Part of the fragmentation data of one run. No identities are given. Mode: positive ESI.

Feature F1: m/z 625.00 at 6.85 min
x=84.960 | abundance=7; x=149.023 | abundance=13; x=201.048 | abundance=7; x=207.066 | abundance=20; x=265.108 | abundance=23; x=274.274 | abundance=5; x=279.094 | abundance=8; x=453.117 | abundance=6; x=511.158 | abundance=100; x=512.162 | abundance=25

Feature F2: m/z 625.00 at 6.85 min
x=84.960 | abundance=9; x=149.024 | abundance=16; x=201.047 | abundance=8; x=207.065 | abundance=23; x=265.107 | abundance=25; x=274.275 | abundance=16; x=279.094 | abundance=9; x=453.116 | abundance=8; x=511.158 | abundance=100; x=512.162 | abundance=25

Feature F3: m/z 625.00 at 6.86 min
x=84.960 | abundance=9; x=149.023 | abundance=18; x=201.046 | abundance=8; x=207.066 | abundance=25; x=265.107 | abundance=24; x=274.274 | abundance=37; x=279.095 | abundance=9; x=453.115 | abundance=11; x=511.157 | abundance=100; x=512.161 | abundance=24

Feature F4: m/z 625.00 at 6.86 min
x=84.960 | abundance=8; x=149.024 | abundance=25; x=207.066 | abundance=30; x=265.108 | abundance=27; x=274.275 | abundance=63; x=275.278 | abundance=11; x=279.095 | abundance=8; x=453.115 | abundance=19; x=511.158 | abundance=100; x=512.162 | abundance=25

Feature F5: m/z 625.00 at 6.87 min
x=149.023 | abundance=35; x=207.066 | abundance=35; x=256.264 | abundance=10; x=265.107 | abundance=30; x=274.274 | abundance=86; x=275.278 | abundance=15; x=297.040 | abundance=11; x=453.115 | abundance=34; x=511.158 | abundance=100; x=512.161 | abundance=24

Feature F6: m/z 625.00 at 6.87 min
x=149.024 | abundance=51; x=207.066 | abundance=48; x=265.107 | abundance=34; x=274.274 | abundance=100; x=275.278 | abundance=17; x=297.039 | abundance=19; x=355.081 | abundance=16; x=453.115 | abundance=59; x=511.158 | abundance=100; x=512.161 | abundance=24

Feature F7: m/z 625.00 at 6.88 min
x=149.024 | abundance=71; x=207.066 | abundance=58; x=265.108 | abundance=39; x=274.275 | abundance=100; x=297.040 | abundance=30; x=355.082 | abundance=27; x=453.116 | abundance=93; x=454.119 | abundance=21; x=511.158 | abundance=92; x=512.162 | abundance=23

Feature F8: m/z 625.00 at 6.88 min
x=149.024 | abundance=68; x=207.066 | abundance=53; x=265.107 | abundance=31; x=274.274 | abundance=68; x=297.040 | abundance=31; x=355.081 | abundance=27; x=453.115 | abundance=100; x=454.119 | abundance=21; x=475.098 | abundance=21; x=511.158 | abundance=60

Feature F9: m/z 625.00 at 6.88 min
x=149.024 | abundance=59; x=207.066 | abundance=43; x=265.108 | abundance=23; x=274.275 | abundance=39; x=297.040 | abundance=28; x=355.081 | abundance=26; x=453.116 | abundance=100; x=454.119 | abundance=22; x=475.098 | abundance=20; x=511.158 | abundance=37

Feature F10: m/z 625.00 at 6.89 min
x=149.024 | abundance=58; x=207.066 | abundance=40; x=265.107 | abundance=19; x=274.275 | abundance=23; x=297.039 | abundance=28; x=355.082 | abundance=25; x=453.116 | abundance=100; x=454.119 | abundance=22; x=475.098 | abundance=21; x=511.158 | abundance=24

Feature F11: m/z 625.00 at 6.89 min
x=149.023 | abundance=58; x=207.065 | abundance=40; x=265.108 | abundance=17; x=297.040 | abundance=27; x=355.081 | abundance=25; x=413.123 | abundance=17; x=453.115 | abundance=100; x=454.119 | abundance=22; x=475.098 | abundance=21; x=511.157 | abundance=19

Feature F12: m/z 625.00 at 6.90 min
x=149.023 | abundance=60; x=207.066 | abundance=44; x=265.107 | abundance=17; x=297.039 | abundance=28; x=355.081 | abundance=25; x=413.123 | abundance=17; x=453.115 | abundance=100; x=454.119 | abundance=22; x=475.097 | abundance=22; x=511.158 | abundance=20

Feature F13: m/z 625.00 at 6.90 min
x=149.024 | abundance=64; x=207.066 | abundance=47; x=265.108 | abundance=19; x=289.189 | abundance=29; x=297.040 | abundance=27; x=355.082 | abundance=25; x=453.116 | abundance=100; x=454.120 | abundance=22; x=475.099 | abundance=23; x=511.158 | abundance=32

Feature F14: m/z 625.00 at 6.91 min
x=149.024 | abundance=74; x=207.066 | abundance=57; x=265.108 | abundance=25; x=289.189 | abundance=48; x=297.039 | abundance=29; x=355.081 | abundance=26; x=453.115 | abundance=100; x=454.119 | abundance=22; x=475.097 | abundance=24; x=511.158 | abundance=59

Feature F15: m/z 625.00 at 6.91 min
x=149.024 | abundance=79; x=207.066 | abundance=69; x=265.108 | abundance=33; x=289.189 | abundance=60; x=297.040 | abundance=29; x=327.142 | abundance=36; x=355.082 | abundance=26; x=453.116 | abundance=100; x=511.158 | abundance=97; x=512.162 | abundance=24

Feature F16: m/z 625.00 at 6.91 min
x=149.024 | abundance=71; x=207.066 | abundance=67; x=265.107 | abundance=30; x=289.189 | abundance=49; x=297.040 | abundance=23; x=327.141 | abundance=50; x=355.082 | abundance=21; x=453.116 | abundance=86; x=511.158 | abundance=100; x=512.161 | abundance=22

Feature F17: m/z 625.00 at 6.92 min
x=149.024 | abundance=77; x=207.066 | abundance=66; x=265.108 | abundance=31; x=289.189 | abundance=39; x=297.040 | abundance=26; x=327.142 | abundance=77; x=355.082 | abundance=23; x=453.116 | abundance=100; x=475.099 | abundance=23; x=511.159 | abundance=87

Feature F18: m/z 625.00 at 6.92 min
x=149.024 | abundance=73; x=207.065 | abundance=53; x=265.108 | abundance=25; x=297.040 | abundance=26; x=327.142 | abundance=76; x=355.082 | abundance=23; x=453.116 | abundance=100; x=454.120 | abundance=22; x=475.098 | abundance=25; x=511.158 | abundance=54

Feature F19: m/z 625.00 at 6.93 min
x=149.024 | abundance=66; x=207.066 | abundance=46; x=265.108 | abundance=19; x=297.040 | abundance=25; x=327.142 | abundance=70; x=355.082 | abundance=22; x=453.116 | abundance=100; x=454.120 | abundance=21; x=475.098 | abundance=24; x=511.158 | abundance=29

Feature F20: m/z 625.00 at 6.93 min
x=149.024 | abundance=64; x=207.066 | abundance=43; x=265.107 | abundance=17; x=297.039 | abundance=23; x=327.142 | abundance=62; x=355.082 | abundance=23; x=453.116 | abundance=100; x=454.119 | abundance=20; x=475.098 | abundance=23; x=511.159 | abundance=17

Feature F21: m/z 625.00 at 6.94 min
x=149.024 | abundance=65; x=207.066 | abundance=43; x=265.108 | abundance=15; x=297.040 | abundance=25; x=327.142 | abundance=54; x=355.082 | abundance=23; x=413.124 | abundance=15; x=453.116 | abundance=100; x=454.119 | abundance=22; x=475.098 | abundance=23

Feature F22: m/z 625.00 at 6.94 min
x=84.960 | abundance=17; x=149.023 | abundance=66; x=207.065 | abundance=44; x=265.108 | abundance=15; x=297.040 | abundance=26; x=327.142 | abundance=47; x=355.082 | abundance=26; x=453.116 | abundance=100; x=454.119 | abundance=21; x=475.098 | abundance=25

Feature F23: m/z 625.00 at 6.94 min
x=84.960 | abundance=24; x=149.024 | abundance=74; x=207.066 | abundance=48; x=297.039 | abundance=27; x=327.142 | abundance=37; x=355.081 | abundance=25; x=396.290 | abundance=22; x=453.116 | abundance=100; x=454.119 | abundance=22; x=475.097 | abundance=24

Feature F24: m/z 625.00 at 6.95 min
x=84.960 | abundance=31; x=149.024 | abundance=79; x=207.066 | abundance=50; x=297.040 | abundance=28; x=327.143 | abundance=27; x=355.082 | abundance=26; x=396.290 | abundance=41; x=453.116 | abundance=100; x=454.119 | abundance=23; x=475.099 | abundance=25

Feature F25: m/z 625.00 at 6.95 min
x=84.960 | abundance=36; x=149.024 | abundance=78; x=201.048 | abundance=21; x=207.066 | abundance=48; x=279.094 | abundance=22; x=297.040 | abundance=28; x=355.081 | abundance=26; x=396.290 | abundance=40; x=453.116 | abundance=100; x=475.098 | abundance=23

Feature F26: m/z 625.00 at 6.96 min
x=84.960 | abundance=36; x=149.024 | abundance=83; x=201.048 | abundance=27; x=207.065 | abundance=49; x=279.094 | abundance=28; x=297.040 | abundance=30; x=355.082 | abundance=25; x=396.290 | abundance=39; x=453.116 | abundance=100; x=475.099 | abundance=23

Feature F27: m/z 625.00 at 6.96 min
x=84.960 | abundance=45; x=149.023 | abundance=84; x=201.047 | abundance=29; x=207.066 | abundance=50; x=279.095 | abundance=31; x=297.040 | abundance=30; x=355.082 | abundance=28; x=396.291 | abundance=30; x=453.116 | abundance=100; x=475.098 | abundance=21

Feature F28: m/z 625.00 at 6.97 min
x=84.960 | abundance=51; x=149.024 | abundance=90; x=201.047 | abundance=40; x=207.065 | abundance=50; x=225.197 | abundance=27; x=279.093 | abundance=39; x=297.040 | abundance=26; x=355.082 | abundance=27; x=425.158 | abundance=26; x=453.116 | abundance=100

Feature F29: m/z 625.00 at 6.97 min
x=84.081 | abundance=33; x=84.960 | abundance=73; x=100.113 | abundance=35; x=149.024 | abundance=93; x=201.047 | abundance=58; x=207.066 | abundance=57; x=225.197 | abundance=75; x=279.094 | abundance=61; x=425.160 | abundance=44; x=453.116 | abundance=100

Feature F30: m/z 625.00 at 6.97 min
x=84.081 | abundance=50; x=84.960 | abundance=78; x=100.112 | abundance=42; x=143.118 | abundance=35; x=149.024 | abundance=49; x=201.046 | abundance=50; x=207.067 | abundance=40; x=225.197 | abundance=100; x=279.093 | abundance=59; x=453.117 | abundance=50

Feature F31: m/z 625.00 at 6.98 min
x=84.081 | abundance=40; x=84.960 | abundance=58; x=100.112 | abundance=40; x=143.118 | abundance=26; x=149.024 | abundance=26; x=201.048 | abundance=37; x=225.197 | abundance=100; x=279.094 | abundance=37; x=335.220 | abundance=19; x=453.117 | abundance=21

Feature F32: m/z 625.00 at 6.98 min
x=84.081 | abundance=30; x=84.960 | abundance=54; x=100.112 | abundance=42; x=143.118 | abundance=32; x=149.024 | abundance=17; x=201.047 | abundance=30; x=225.197 | abundance=100; x=279.095 | abundance=38; x=335.219 | abundance=17; x=551.211 | abundance=18

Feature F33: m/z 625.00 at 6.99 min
x=84.082 | abundance=23; x=84.960 | abundance=54; x=100.113 | abundance=37; x=143.118 | abundance=26; x=201.047 | abundance=40; x=225.197 | abundance=100; x=279.094 | abundance=38; x=335.220 | abundance=18; x=339.156 | abundance=16; x=551.211 | abundance=17

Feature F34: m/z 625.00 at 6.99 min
x=84.082 | abundance=18; x=84.960 | abundance=72; x=100.112 | abundance=41; x=143.118 | abundance=31; x=201.047 | abundance=50; x=225.197 | abundance=100; x=279.094 | abundance=53; x=333.205 | abundance=18; x=335.220 | abundance=28; x=551.210 | abundance=21

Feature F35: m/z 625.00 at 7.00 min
x=84.960 | abundance=96; x=100.113 | abundance=43; x=143.118 | abundance=26; x=201.047 | abundance=66; x=225.197 | abundance=100; x=279.094 | abundance=68; x=333.204 | abundance=24; x=335.219 | abundance=39; x=382.199 | abundance=40; x=551.210 | abundance=29

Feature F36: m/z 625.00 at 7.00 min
x=84.960 | abundance=100; x=100.113 | abundance=26; x=201.047 | abundance=58; x=207.067 | abundance=21; x=225.197 | abundance=60; x=279.094 | abundance=60; x=333.205 | abundance=23; x=335.219 | abundance=32; x=382.199 | abundance=53; x=551.212 | abundance=26

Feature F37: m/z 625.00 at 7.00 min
x=84.960 | abundance=100; x=97.970 | abundance=23; x=100.076 | abundance=26; x=198.224 | abundance=23; x=201.047 | abundance=64; x=225.197 | abundance=46; x=254.248 | abundance=24; x=279.095 | abundance=70; x=335.220 | abundance=43; x=382.200 | abundance=81

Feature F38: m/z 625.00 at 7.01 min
x=84.960 | abundance=100; x=100.076 | abundance=24; x=201.047 | abundance=78; x=207.066 | abundance=21; x=225.198 | abundance=20; x=254.249 | abundance=29; x=279.094 | abundance=65; x=333.205 | abundance=25; x=335.220 | abundance=36; x=382.199 | abundance=84

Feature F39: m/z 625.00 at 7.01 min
x=84.960 | abundance=100; x=100.077 | abundance=26; x=201.046 | abundance=60; x=207.066 | abundance=21; x=254.249 | abundance=38; x=279.094 | abundance=66; x=301.077 | abundance=18; x=333.204 | abundance=24; x=335.219 | abundance=41; x=382.200 | abundance=75

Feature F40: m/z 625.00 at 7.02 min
x=84.960 | abundance=100; x=97.969 | abundance=20; x=100.076 | abundance=22; x=201.046 | abundance=60; x=207.066 | abundance=20; x=254.249 | abundance=32; x=279.095 | abundance=69; x=333.204 | abundance=20; x=335.220 | abundance=37; x=382.200 | abundance=49

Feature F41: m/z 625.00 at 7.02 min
x=84.960 | abundance=100; x=97.969 | abundance=21; x=100.076 | abundance=24; x=201.047 | abundance=63; x=254.250 | abundance=25; x=279.094 | abundance=59; x=317.213 | abundance=21; x=335.220 | abundance=35; x=382.200 | abundance=32; x=471.200 | abundance=22

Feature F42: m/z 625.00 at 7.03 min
x=84.960 | abundance=100; x=100.076 | abundance=22; x=116.071 | abundance=32; x=201.047 | abundance=69; x=263.163 | abundance=21; x=270.243 | abundance=43; x=279.094 | abundance=66; x=317.211 | abundance=23; x=335.219 | abundance=36; x=471.200 | abundance=22

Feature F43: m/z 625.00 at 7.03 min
x=84.960 | abundance=88; x=116.071 | abundance=63; x=201.047 | abundance=62; x=270.243 | abundance=100; x=279.095 | abundance=70; x=301.078 | abundance=19; x=330.265 | abundance=49; x=333.206 | abundance=18; x=335.220 | abundance=34; x=488.262 | abundance=20

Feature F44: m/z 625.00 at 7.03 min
x=84.960 | abundance=54; x=116.070 | abundance=72; x=201.047 | abundance=41; x=207.065 | abundance=12; x=270.243 | abundance=100; x=271.247 | abundance=14; x=279.095 | abundance=40; x=330.266 | abundance=51; x=335.220 | abundance=20; x=488.260 | abundance=15

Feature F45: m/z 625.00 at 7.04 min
x=84.960 | abundance=39; x=116.071 | abundance=71; x=201.047 | abundance=22; x=270.243 | abundance=100; x=271.247 | abundance=15; x=279.095 | abundance=26; x=330.265 | abundance=51; x=333.204 | abundance=9; x=335.220 | abundance=12; x=488.259 | abundance=10

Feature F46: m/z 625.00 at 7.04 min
x=84.960 | abundance=36; x=116.071 | abundance=65; x=201.047 | abundance=25; x=270.243 | abundance=100; x=271.247 | abundance=15; x=279.094 | abundance=28; x=330.264 | abundance=50; x=335.221 | abundance=14; x=353.173 | abundance=12; x=491.241 | abundance=12

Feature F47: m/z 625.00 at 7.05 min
x=84.960 | abundance=36; x=116.071 | abundance=65; x=201.046 | abundance=27; x=270.243 | abundance=100; x=271.247 | abundance=15; x=279.094 | abundance=30; x=330.265 | abundance=46; x=335.220 | abundance=15; x=353.174 | abundance=31; x=491.240 | abundance=12

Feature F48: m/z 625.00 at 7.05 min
x=84.960 | abundance=56; x=116.071 | abundance=67; x=201.047 | abundance=40; x=240.233 | abundance=30; x=270.243 | abundance=100; x=279.094 | abundance=46; x=330.264 | abundance=48; x=335.219 | abundance=20; x=353.173 | abundance=88; x=491.239 | abundance=17

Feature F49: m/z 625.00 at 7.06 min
x=84.960 | abundance=41; x=116.071 | abundance=30; x=201.047 | abundance=27; x=240.233 | abundance=70; x=270.243 | abundance=43; x=279.095 | abundance=27; x=330.264 | abundance=22; x=335.219 | abundance=14; x=353.173 | abundance=100; x=354.177 | abundance=17

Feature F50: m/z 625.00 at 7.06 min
x=84.960 | abundance=21; x=116.071 | abundance=10; x=201.047 | abundance=13; x=240.233 | abundance=100; x=241.237 | abundance=15; x=270.242 | abundance=13; x=279.095 | abundance=16; x=353.173 | abundance=80; x=354.178 | abundance=15; x=445.270 | abundance=16

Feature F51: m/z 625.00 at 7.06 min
x=84.960 | abundance=12; x=201.047 | abundance=8; x=206.046 | abundance=6; x=240.233 | abundance=100; x=241.236 | abundance=16; x=279.094 | abundance=8; x=353.173 | abundance=50; x=354.176 | abundance=9; x=423.289 | abundance=6; x=445.271 | abundance=15

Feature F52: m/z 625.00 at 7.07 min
x=84.960 | abundance=8; x=201.046 | abundance=5; x=206.046 | abundance=7; x=240.233 | abundance=100; x=241.236 | abundance=16; x=279.094 | abundance=6; x=353.173 | abundance=36; x=354.176 | abundance=7; x=423.289 | abundance=6; x=445.270 | abundance=15

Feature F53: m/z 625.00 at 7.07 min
x=84.960 | abundance=6; x=201.047 | abundance=4; x=206.046 | abundance=5; x=240.233 | abundance=100; x=241.236 | abundance=15; x=279.094 | abundance=4; x=353.173 | abundance=25; x=354.176 | abundance=4; x=423.289 | abundance=6; x=445.270 | abundance=14

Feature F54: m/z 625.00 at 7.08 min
x=84.960 | abundance=5; x=201.047 | abundance=5; x=206.046 | abundance=5; x=240.233 | abundance=100; x=241.236 | abundance=16; x=279.094 | abundance=4; x=353.173 | abundance=19; x=365.278 | abundance=4; x=423.288 | abundance=5; x=445.270 | abundance=11

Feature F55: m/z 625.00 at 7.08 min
x=84.960 | abundance=8; x=201.048 | abundance=5; x=240.233 | abundance=100; x=241.236 | abundance=16; x=279.093 | abundance=5; x=353.173 | abundance=15; x=365.278 | abundance=7; x=423.289 | abundance=5; x=445.270 | abundance=11; x=511.158 | abundance=4

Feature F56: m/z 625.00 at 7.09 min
x=84.960 | abundance=9; x=201.047 | abundance=6; x=240.233 | abundance=100; x=241.236 | abundance=17; x=265.108 | abundance=6; x=279.094 | abundance=7; x=353.173 | abundance=12; x=365.278 | abundance=7; x=445.269 | abundance=8; x=511.157 | abundance=7

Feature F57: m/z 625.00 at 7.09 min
x=84.960 | abundance=12; x=201.047 | abundance=9; x=240.233 | abundance=100; x=241.237 | abundance=17; x=265.108 | abundance=8; x=279.094 | abundance=9; x=353.174 | abundance=9; x=365.278 | abundance=9; x=445.271 | abundance=7; x=511.159 | abundance=9

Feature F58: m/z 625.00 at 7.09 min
x=84.960 | abundance=21; x=201.047 | abundance=14; x=240.233 | abundance=100; x=241.236 | abundance=15; x=265.108 | abundance=12; x=279.094 | abundance=15; x=335.221 | abundance=9; x=365.279 | abundance=9; x=439.358 | abundance=10; x=511.158 | abundance=10

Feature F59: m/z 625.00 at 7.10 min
x=84.960 | abundance=36; x=201.047 | abundance=25; x=240.233 | abundance=100; x=265.107 | abundance=18; x=279.095 | abundance=28; x=335.220 | abundance=16; x=439.357 | abundance=16; x=441.373 | abundance=15; x=509.142 | abundance=15; x=511.156 | abundance=15

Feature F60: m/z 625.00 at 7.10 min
x=84.960 | abundance=65; x=201.047 | abundance=46; x=240.233 | abundance=100; x=265.108 | abundance=25; x=279.094 | abundance=44; x=333.203 | abundance=24; x=335.219 | abundance=25; x=439.359 | abundance=29; x=441.372 | abundance=29; x=509.143 | abundance=28

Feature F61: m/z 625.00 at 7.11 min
x=84.960 | abundance=100; x=201.047 | abundance=72; x=240.233 | abundance=70; x=265.108 | abundance=33; x=279.094 | abundance=74; x=309.133 | abundance=32; x=333.203 | abundance=35; x=335.221 | abundance=37; x=441.373 | abundance=35; x=509.143 | abundance=36

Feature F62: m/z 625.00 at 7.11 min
x=84.960 | abundance=100; x=91.055 | abundance=26; x=201.047 | abundance=60; x=240.233 | abundance=29; x=265.109 | abundance=30; x=279.093 | abundance=67; x=309.131 | abundance=28; x=333.205 | abundance=39; x=335.220 | abundance=35; x=509.142 | abundance=24

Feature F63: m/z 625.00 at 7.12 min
x=84.960 | abundance=100; x=91.054 | abundance=29; x=201.047 | abundance=60; x=254.212 | abundance=28; x=265.109 | abundance=32; x=279.094 | abundance=71; x=309.133 | abundance=33; x=333.204 | abundance=36; x=335.219 | abundance=36; x=511.157 | abundance=26

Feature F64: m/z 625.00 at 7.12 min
x=84.960 | abundance=100; x=201.047 | abundance=66; x=254.212 | abundance=24; x=265.107 | abundance=34; x=279.094 | abundance=65; x=333.202 | abundance=31; x=335.220 | abundance=37; x=339.158 | abundance=30; x=351.158 | abundance=31; x=511.159 | abundance=25

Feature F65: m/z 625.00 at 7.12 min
x=84.960 | abundance=100; x=91.054 | abundance=28; x=201.047 | abundance=59; x=265.108 | abundance=35; x=279.094 | abundance=64; x=333.204 | abundance=32; x=335.218 | abundance=38; x=339.158 | abundance=43; x=351.158 | abundance=40; x=511.158 | abundance=40

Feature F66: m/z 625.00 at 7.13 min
x=84.960 | abundance=100; x=201.047 | abundance=58; x=207.066 | abundance=25; x=265.109 | abundance=42; x=279.093 | abundance=59; x=333.203 | abundance=27; x=335.220 | abundance=38; x=339.157 | abundance=35; x=351.157 | abundance=38; x=511.158 | abundance=46

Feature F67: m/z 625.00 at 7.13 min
x=84.960 | abundance=100; x=201.047 | abundance=62; x=207.066 | abundance=26; x=265.108 | abundance=46; x=279.093 | abundance=69; x=333.205 | abundance=32; x=335.220 | abundance=41; x=339.157 | abundance=29; x=351.159 | abundance=38; x=511.158 | abundance=52

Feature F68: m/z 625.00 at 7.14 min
x=84.960 | abundance=100; x=201.047 | abundance=65; x=207.065 | abundance=26; x=265.109 | abundance=38; x=279.095 | abundance=81; x=333.205 | abundance=34; x=335.219 | abundance=46; x=339.158 | abundance=25; x=351.157 | abundance=34; x=511.158 | abundance=49

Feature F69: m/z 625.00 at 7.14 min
x=84.960 | abundance=100; x=201.047 | abundance=65; x=207.066 | abundance=21; x=265.107 | abundance=31; x=279.094 | abundance=55; x=311.150 | abundance=27; x=333.204 | abundance=35; x=335.219 | abundance=38; x=511.157 | abundance=33; x=532.286 | abundance=24

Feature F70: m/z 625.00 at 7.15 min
x=84.960 | abundance=100; x=201.046 | abundance=63; x=207.067 | abundance=30; x=256.264 | abundance=26; x=265.107 | abundance=29; x=279.093 | abundance=75; x=333.204 | abundance=38; x=335.219 | abundance=37; x=511.158 | abundance=30; x=532.287 | abundance=26

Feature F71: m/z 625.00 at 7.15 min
x=84.960 | abundance=100; x=201.047 | abundance=70; x=207.067 | abundance=20; x=256.263 | abundance=20; x=265.107 | abundance=23; x=279.094 | abundance=70; x=333.203 | abundance=37; x=335.220 | abundance=40; x=349.198 | abundance=18; x=511.158 | abundance=20

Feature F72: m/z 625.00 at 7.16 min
x=84.960 | abundance=100; x=97.970 | abundance=22; x=100.076 | abundance=23; x=201.047 | abundance=64; x=265.108 | abundance=26; x=279.094 | abundance=68; x=333.204 | abundance=40; x=335.220 | abundance=41; x=511.160 | abundance=21; x=532.282 | abundance=20

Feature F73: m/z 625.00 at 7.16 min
x=84.960 | abundance=100; x=97.969 | abundance=19; x=98.963 | abundance=21; x=100.076 | abundance=29; x=201.047 | abundance=58; x=207.067 | abundance=21; x=265.108 | abundance=24; x=279.095 | abundance=68; x=333.203 | abundance=41; x=335.219 | abundance=36

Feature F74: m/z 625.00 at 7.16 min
x=84.960 | abundance=100; x=100.076 | abundance=53; x=201.046 | abundance=58; x=265.110 | abundance=23; x=272.259 | abundance=39; x=279.094 | abundance=60; x=288.292 | abundance=19; x=301.078 | abundance=17; x=333.205 | abundance=37; x=335.219 | abundance=39

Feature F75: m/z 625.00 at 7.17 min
x=84.960 | abundance=86; x=98.962 | abundance=20; x=100.076 | abundance=100; x=201.047 | abundance=55; x=265.108 | abundance=19; x=272.258 | abundance=79; x=279.094 | abundance=60; x=288.290 | abundance=20; x=333.204 | abundance=39; x=335.220 | abundance=36

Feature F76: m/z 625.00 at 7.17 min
x=84.960 | abundance=61; x=100.076 | abundance=100; x=201.047 | abundance=40; x=254.249 | abundance=14; x=271.189 | abundance=12; x=272.259 | abundance=93; x=279.094 | abundance=42; x=333.204 | abundance=27; x=335.219 | abundance=26; x=337.179 | abundance=13

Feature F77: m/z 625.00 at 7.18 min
x=84.960 | abundance=47; x=100.076 | abundance=100; x=201.047 | abundance=32; x=214.253 | abundance=16; x=254.249 | abundance=15; x=272.259 | abundance=89; x=273.262 | abundance=15; x=279.094 | abundance=31; x=333.204 | abundance=17; x=335.220 | abundance=20

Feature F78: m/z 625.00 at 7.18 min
x=84.960 | abundance=44; x=100.076 | abundance=100; x=201.048 | abundance=27; x=214.253 | abundance=61; x=254.248 | abundance=15; x=272.258 | abundance=86; x=273.261 | abundance=13; x=279.093 | abundance=30; x=333.203 | abundance=18; x=335.219 | abundance=15

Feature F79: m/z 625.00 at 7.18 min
x=84.960 | abundance=25; x=100.076 | abundance=49; x=201.047 | abundance=15; x=214.254 | abundance=100; x=215.257 | abundance=14; x=272.259 | abundance=44; x=279.094 | abundance=17; x=333.204 | abundance=9; x=335.219 | abundance=9; x=337.179 | abundance=7

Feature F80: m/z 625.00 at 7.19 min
x=84.960 | abundance=12; x=100.076 | abundance=18; x=201.048 | abundance=8; x=214.253 | abundance=100; x=215.257 | abundance=17; x=272.259 | abundance=16; x=279.094 | abundance=9; x=333.204 | abundance=4; x=335.219 | abundance=5; x=337.179 | abundance=3

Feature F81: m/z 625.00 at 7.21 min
x=84.960 | abundance=11; x=97.970 | abundance=2; x=100.076 | abundance=2; x=201.047 | abundance=8; x=214.254 | abundance=100; x=215.257 | abundance=15; x=279.094 | abundance=7; x=333.205 | abundance=4; x=335.220 | abundance=4; x=349.199 | abundance=4

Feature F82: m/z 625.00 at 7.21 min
x=84.960 | abundance=17; x=100.076 | abundance=4; x=201.047 | abundance=11; x=214.254 | abundance=100; x=215.257 | abundance=14; x=279.093 | abundance=11; x=333.205 | abundance=6; x=335.220 | abundance=6; x=349.200 | abundance=4; x=513.268 | abundance=5

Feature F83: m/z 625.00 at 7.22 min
x=84.960 | abundance=29; x=91.055 | abundance=6; x=201.047 | abundance=17; x=214.254 | abundance=100; x=215.257 | abundance=15; x=279.094 | abundance=17; x=333.205 | abundance=9; x=335.220 | abundance=10; x=491.239 | abundance=8; x=513.268 | abundance=12

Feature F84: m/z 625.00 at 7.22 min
x=84.960 | abundance=47; x=201.047 | abundance=31; x=214.254 | abundance=100; x=215.257 | abundance=14; x=279.093 | abundance=29; x=333.206 | abundance=17; x=335.221 | abundance=18; x=441.374 | abundance=14; x=491.239 | abundance=29; x=513.267 | abundance=20

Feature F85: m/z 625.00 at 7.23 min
x=84.960 | abundance=68; x=201.047 | abundance=46; x=214.254 | abundance=85; x=279.094 | abundance=46; x=335.220 | abundance=26; x=423.363 | abundance=46; x=441.372 | abundance=53; x=491.237 | abundance=100; x=513.269 | abundance=26; x=599.394 | abundance=24

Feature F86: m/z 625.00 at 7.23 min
x=84.960 | abundance=27; x=214.254 | abundance=23; x=279.094 | abundance=20; x=423.363 | abundance=51; x=441.373 | abundance=59; x=442.376 | abundance=18; x=491.238 | abundance=100; x=491.743 | abundance=18; x=492.242 | abundance=22; x=599.394 | abundance=26

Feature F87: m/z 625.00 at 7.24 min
x=84.960 | abundance=15; x=423.363 | abundance=59; x=424.367 | abundance=17; x=441.373 | abundance=70; x=442.377 | abundance=22; x=491.238 | abundance=100; x=491.742 | abundance=18; x=492.241 | abundance=20; x=599.395 | abundance=33; x=617.406 | abundance=14

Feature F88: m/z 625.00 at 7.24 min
x=423.362 | abundance=68; x=424.365 | abundance=19; x=441.373 | abundance=85; x=442.377 | abundance=25; x=491.238 | abundance=100; x=491.742 | abundance=17; x=492.241 | abundance=23; x=599.394 | abundance=39; x=600.398 | abundance=14; x=617.406 | abundance=17

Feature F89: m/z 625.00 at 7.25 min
x=423.363 | abundance=72; x=424.366 | abundance=21; x=441.373 | abundance=86; x=442.377 | abundance=26; x=491.238 | abundance=100; x=491.743 | abundance=16; x=492.240 | abundance=21; x=599.395 | abundance=41; x=600.398 | abundance=14; x=617.406 | abundance=19

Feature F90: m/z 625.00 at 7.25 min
x=172.170 | abundance=14; x=423.363 | abundance=68; x=424.366 | abundance=20; x=441.373 | abundance=85; x=442.377 | abundance=25; x=491.238 | abundance=100; x=491.743 | abundance=18; x=492.241 | abundance=20; x=599.395 | abundance=40; x=617.406 | abundance=18

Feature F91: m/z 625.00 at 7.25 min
x=172.170 | abundance=18; x=423.363 | abundance=64; x=424.366 | abundance=18; x=441.373 | abundance=77; x=442.376 | abundance=23; x=491.238 | abundance=100; x=491.742 | abundance=17; x=492.241 | abundance=21; x=599.394 | abundance=38; x=617.405 | abundance=17

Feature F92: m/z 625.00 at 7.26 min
x=84.960 | abundance=18; x=172.170 | abundance=24; x=228.269 | abundance=25; x=423.363 | abundance=59; x=441.373 | abundance=68; x=442.377 | abundance=21; x=491.238 | abundance=100; x=491.742 | abundance=19; x=492.242 | abundance=20; x=599.395 | abundance=34

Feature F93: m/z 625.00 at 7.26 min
x=84.960 | abundance=26; x=172.170 | abundance=31; x=201.047 | abundance=21; x=228.269 | abundance=45; x=242.286 | abundance=42; x=279.094 | abundance=19; x=423.363 | abundance=55; x=441.373 | abundance=64; x=491.239 | abundance=100; x=599.394 | abundance=30

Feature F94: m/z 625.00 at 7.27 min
x=84.960 | abundance=40; x=172.170 | abundance=30; x=201.047 | abundance=26; x=228.269 | abundance=55; x=230.249 | abundance=29; x=242.285 | abundance=100; x=279.094 | abundance=31; x=423.363 | abundance=44; x=441.374 | abundance=51; x=491.238 | abundance=79

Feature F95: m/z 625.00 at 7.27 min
x=84.960 | abundance=33; x=201.048 | abundance=21; x=228.270 | abundance=38; x=230.249 | abundance=21; x=242.285 | abundance=100; x=243.288 | abundance=17; x=279.095 | abundance=22; x=423.364 | abundance=14; x=441.373 | abundance=19; x=491.239 | abundance=29

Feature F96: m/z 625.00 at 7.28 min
x=84.960 | abundance=31; x=130.160 | abundance=13; x=201.047 | abundance=18; x=228.269 | abundance=23; x=230.249 | abundance=18; x=242.285 | abundance=100; x=243.288 | abundance=15; x=279.094 | abundance=22; x=333.204 | abundance=12; x=491.238 | abundance=13

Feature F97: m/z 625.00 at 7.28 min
x=84.960 | abundance=37; x=201.047 | abundance=25; x=228.270 | abundance=21; x=230.249 | abundance=13; x=242.285 | abundance=100; x=243.289 | abundance=17; x=279.094 | abundance=25; x=333.205 | abundance=11; x=335.219 | abundance=10; x=485.290 | abundance=14

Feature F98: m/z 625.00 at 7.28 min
x=84.960 | abundance=56; x=201.047 | abundance=36; x=228.269 | abundance=14; x=242.285 | abundance=100; x=243.288 | abundance=16; x=279.095 | abundance=36; x=333.205 | abundance=15; x=335.220 | abundance=19; x=485.288 | abundance=22; x=495.127 | abundance=19

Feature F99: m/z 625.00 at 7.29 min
x=84.960 | abundance=81; x=100.077 | abundance=16; x=201.047 | abundance=46; x=242.285 | abundance=100; x=279.095 | abundance=49; x=333.204 | abundance=23; x=335.219 | abundance=22; x=431.264 | abundance=18; x=485.289 | abundance=28; x=495.127 | abundance=45

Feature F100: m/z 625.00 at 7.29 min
x=84.960 | abundance=100; x=201.047 | abundance=60; x=242.285 | abundance=63; x=279.094 | abundance=66; x=333.203 | abundance=28; x=335.220 | abundance=31; x=431.261 | abundance=29; x=485.288 | abundance=24; x=495.126 | abundance=78; x=505.336 | abundance=24

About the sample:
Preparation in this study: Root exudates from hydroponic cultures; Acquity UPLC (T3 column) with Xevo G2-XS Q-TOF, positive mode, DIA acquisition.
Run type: pooled QC
Method: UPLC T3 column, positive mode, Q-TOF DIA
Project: CoverCrop RootExudates LCMS/MS DIA
